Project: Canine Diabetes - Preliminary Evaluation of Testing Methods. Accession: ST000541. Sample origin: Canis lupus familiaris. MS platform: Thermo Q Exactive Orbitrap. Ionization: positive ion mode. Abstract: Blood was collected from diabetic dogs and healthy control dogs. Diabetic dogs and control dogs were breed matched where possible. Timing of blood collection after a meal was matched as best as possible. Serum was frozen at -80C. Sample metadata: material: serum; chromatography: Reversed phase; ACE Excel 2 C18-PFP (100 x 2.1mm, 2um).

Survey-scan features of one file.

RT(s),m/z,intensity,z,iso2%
985,89.0081,4.5e5,-,-
985,103.0864,2.2e5,-,-
985,445.3337,2.1e5,-,-
985,467.3155,3.5e5,-,-
985,89.5066,6.4e5,-,-
985,81.5203,3.1e5,-,-
986,85.0760,9.7e5,-,-
986,92.5031,3.7e5,-,-
986,113.0704,2.8e5,-,-
986,103.0864,2.5e5,-,-
986,70.9910,2.2e5,-,-
986,126.1025,1.9e5,-,-
987,128.1180,2.1e5,-,-
988,118.0279,3.2e5,-,-
988,89.0081,4.3e5,-,-
988,91.0084,3.9e5,-,-
988,81.5203,2.9e5,-,-
988,70.9909,2.3e5,-,-
989,780.5522,2.6e5,-,-
989,89.5066,7.4e5,-,-
990,81.5203,3.1e5,-,-
990,110.9891,3.7e5,-,-
990,89.5066,6.4e5,-,-
991,126.1025,1.7e5,-,-
991,109.0225,4.4e5,-,-
991,89.0080,4.1e5,-,-
991,113.0704,2.7e5,-,-
991,103.0864,1.7e5,-,-
992,85.0760,1.1e6,-,-
992,256.9151,2.4e5,-,-
992,110.9908,3.2e5,-,-
992,81.5204,3.1e5,-,-
992,109.0225,4.1e5,-,-
993,92.5031,3.6e5,-,-
994,70.9910,2.3e5,-,-
994,91.0083,4.2e5,-,-
994,370.3538,4.4e5,-,-
994,81.5204,3.1e5,-,-
995,85.0759,4.2e5,-,-
995,91.0083,4.4e5,-,-
995,160.9824,1.6e5,-,-
995,89.5066,7.4e5,-,-
995,70.9910,2.3e5,-,-
996,89.0081,4.5e5,-,-
996,91.0083,4.1e5,-,-
996,413.2650,4.5e5,1,-
997,114.0162,1.2e6,-,-
997,149.0227,2.8e5,-,-
997,81.5204,3.3e5,-,-
998,89.5066,7.6e5,-,-
998,285.6446,3.0e5,2,-
998,91.0083,4.2e5,-,-
999,109.0225,4.3e5,-,-
999,89.0081,4.2e5,-,-
999,70.9910,2.2e5,-,-
999,783.5713,4.2e5,-,-
1000,113.5182,4.5e5,-,-
1000,90.5043,5.0e5,-,-
1000,92.5031,3.7e5,-,-
1000,81.5203,2.9e5,-,-
1000,88.0756,2.1e5,-,-
1001,633.1481,4.8e5,1,46
1001,89.5066,7.9e5,-,-
1001,223.0626,1.6e5,-,-
1002,358.3667,4.7e5,-,-
1002,81.5203,2.9e5,-,-
1003,110.9889,3.5e5,-,-
1003,91.0083,4.3e5,-,-
1003,89.0080,4.4e5,-,-
1004,141.5279,2.0e5,-,-
1004,111.0506,3.5e5,-,-
1004,141.9830,3.0e5,-,-
1005,91.0082,3.6e5,-,-
1005,81.5203,3.4e5,-,-
1005,70.9909,2.3e5,-,-
1005,139.9876,7.6e5,-,-
1006,111.0533,2.5e5,-,-
1006,91.0082,3.3e5,-,-
1007,89.0080,3.6e5,-,-
1007,110.9893,3.5e5,-,-
1007,92.5031,3.5e5,-,-
1008,89.5065,6.8e5,-,-
1008,111.0660,1.8e5,-,-
1009,89.5065,7.1e5,-,-
1009,134.0317,2.0e5,-,-
1009,111.0508,3.3e5,-,-
1010,91.0084,3.8e5,-,-
1010,70.9909,2.5e5,-,-
1010,92.5031,3.2e5,-,-
1011,109.0225,4.7e5,-,-
1011,88.0756,2.5e5,-,-
1011,92.5031,3.3e5,-,-
1012,143.0812,3.5e5,-,-
1012,808.5798,3.1e5,-,-
1012,70.9909,1.9e5,-,-
1012,89.0080,3.7e5,-,-
1013,74.0964,2.1e5,-,-
1013,185.9890,3.3e5,-,-
1013,89.5065,7.2e5,-,-
1013,81.5204,3.6e5,-,-
1013,91.0084,3.8e5,-,-
1013,123.0914,3.0e5,-,-
1014,165.1131,5.7e5,-,-
1014,215.9827,3.0e5,-,-
1014,102.0658,2.0e5,-,-
1014,147.9832,1.6e5,-,-
1014,174.9564,1.7e5,-,-
1015,807.5713,6.0e5,-,-
1015,81.0447,3.5e5,-,-
1015,140.9954,3.0e5,-,-
1015,629.5158,1.8e5,-,-
1015,143.9582,3.0e5,-,-
1016,89.0081,3.6e5,-,-
1016,92.5031,3.3e5,-,-
1016,110.9896,3.3e5,-,-
1017,806.5678,1.1e6,-,-
1017,182.0221,2.2e5,-,-
1017,270.3147,2.5e5,-,-
1017,70.9909,1.9e5,-,-
1018,88.0756,2.8e5,-,-
1018,102.0742,5.0e5,-,-
1018,89.5066,6.3e5,-,-
1018,89.0081,3.6e5,-,-
1018,228.1951,3.0e5,-,-
1018,248.1698,2.4e5,-,-
1018,122.0963,2.0e5,-,-
1018,130.5332,2.0e5,-,-
1018,114.0912,1.6e5,-,-
1019,91.0083,3.6e5,-,-
1019,230.1392,1.6e5,-,-
1019,152.0463,1.8e5,-,-
1019,81.5204,3.5e5,-,-
1019,111.0508,3.2e5,-,-
1019,89.5065,6.3e5,-,-
1019,134.5294,4.9e5,-,-
1019,181.0140,3.0e5,-,-
1020,71.0604,1.7e5,-,-
1020,92.5031,3.1e5,-,-
1021,100.0391,1.2e6,1,-
1021,74.0600,6.9e5,1,-
1021,152.0816,5.5e5,-,-
1021,154.0973,4.0e5,1,-
1021,162.0901,3.0e5,-,-
1021,114.0681,3.0e5,-,-
1021,139.0739,2.6e5,-,-
1021,119.0814,2.4e5,-,-
1021,147.0663,2.4e5,-,-
1021,175.0981,2.2e5,-,-
1021,169.0843,2.0e5,-,-
1021,80.0495,2.0e5,-,-
1021,127.0863,1.8e5,-,-
1021,136.0866,1.2e6,-,-
1021,138.1023,4.6e5,-,-
1021,178.0844,3.1e5,-,-
1021,111.0913,2.2e5,-,-
1021,135.0665,1.8e5,-,-
1021,150.1024,1.6e5,-,-
1021,97.0634,1.6e5,-,-
1022,148.0866,1.1e6,-,-
1022,165.0771,2.4e5,-,-
1022,166.0971,1.1e6,-,-
1022,123.0552,1.0e6,-,-
1022,97.0760,9.2e5,1,-
1022,108.0558,6.1e5,-,-
1022,136.0503,4.1e5,-,-
1022,159.0662,2.7e5,-,-
1022,141.0657,2.1e5,-,-
1022,151.0736,1.2e6,-,-
1022,110.0473,1.1e6,-,-
1022,165.0892,7.0e5,-,-
1022,215.1160,4.0e5,-,-
1022,84.0443,3.7e5,-,-
1022,194.1157,3.5e5,1,-
1022,100.0629,8.9e5,-,-
1022,191.0921,3.1e5,-,-
1022,109.0395,2.3e5,-,-
1023,164.1003,2.0e5,-,-
1023,150.0899,1.8e5,-,-
1023,100.0522,2.1e5,-,-
1024,111.0789,9.4e5,-,-
1024,189.1132,4.5e5,1,-
1024,109.0632,4.3e5,1,-
1024,166.0853,2.7e5,-,-
1024,173.0818,1.8e5,-,-
1024,82.0481,1.1e6,-,-
1024,220.1185,7.7e5,-,-
1024,137.0817,5.9e5,-,-
1024,122.0472,2.5e5,-,-
1024,79.0416,2.4e5,-,-
1024,198.1065,1.9e5,-,-
1024,79.0290,4.3e5,-,-
1024,101.0596,1.6e5,-,-
1024,115.0499,2.6e5,-,-
1024,149.0942,1.3e6,-,-
1024,206.1155,8.6e5,-,-
1024,161.0942,2.0e5,-,-
1024,112.0505,1.9e5,-,-
1025,82.0417,2.3e5,-,-
1025,137.0942,2.0e5,-,-
1025,124.0761,3.0e5,-,-
1026,175.0863,1.8e5,-,-
1026,127.0692,4.1e5,-,-
1026,106.0525,3.1e5,-,-
1026,111.0551,1.0e6,-,-
1026,188.1051,9.8e5,-,-
1026,229.1314,8.5e5,-,-
1026,190.1081,7.5e5,1,-
1026,243.1344,7.4e5,1,-
1026,125.0821,6.0e5,-,-
1026,166.0608,3.6e5,-,-
1026,148.0744,2.6e5,-,-
1026,109.0650,2.1e5,-,-
1026,168.0891,2.1e5,-,-
1026,225.0975,1.7e5,-,-
1026,248.1133,1.6e5,-,-
1027,166.1082,2.1e5,-,-
1028,177.1020,2.7e5,-,-
1029,108.0556,6.6e5,-,-
1029,150.0658,4.0e5,-,-
1029,97.0396,2.6e5,-,-
1029,135.1208,1.7e5,-,-
1029,122.0586,6.2e5,-,-
1029,150.0789,5.5e5,-,-
1030,123.0427,2.5e5,-,-
1030,91.0290,3.1e5,-,-
1031,108.0639,6.3e5,-,-
1031,162.0787,5.6e5,1,-
1031,136.0760,5.2e5,-,-
1031,175.0979,1.8e5,-,-
1038,152.0815,4.3e5,-,-
1039,71.0366,1.1e6,-,-
1039,84.0681,8.1e5,1,-
1039,97.0395,2.4e5,1,-
1041,86.0235,2.5e5,-,-
1042,86.0235,2.6e5,-,-
1046,86.0235,2.9e5,-,-
1048,86.0235,3.2e5,-,-
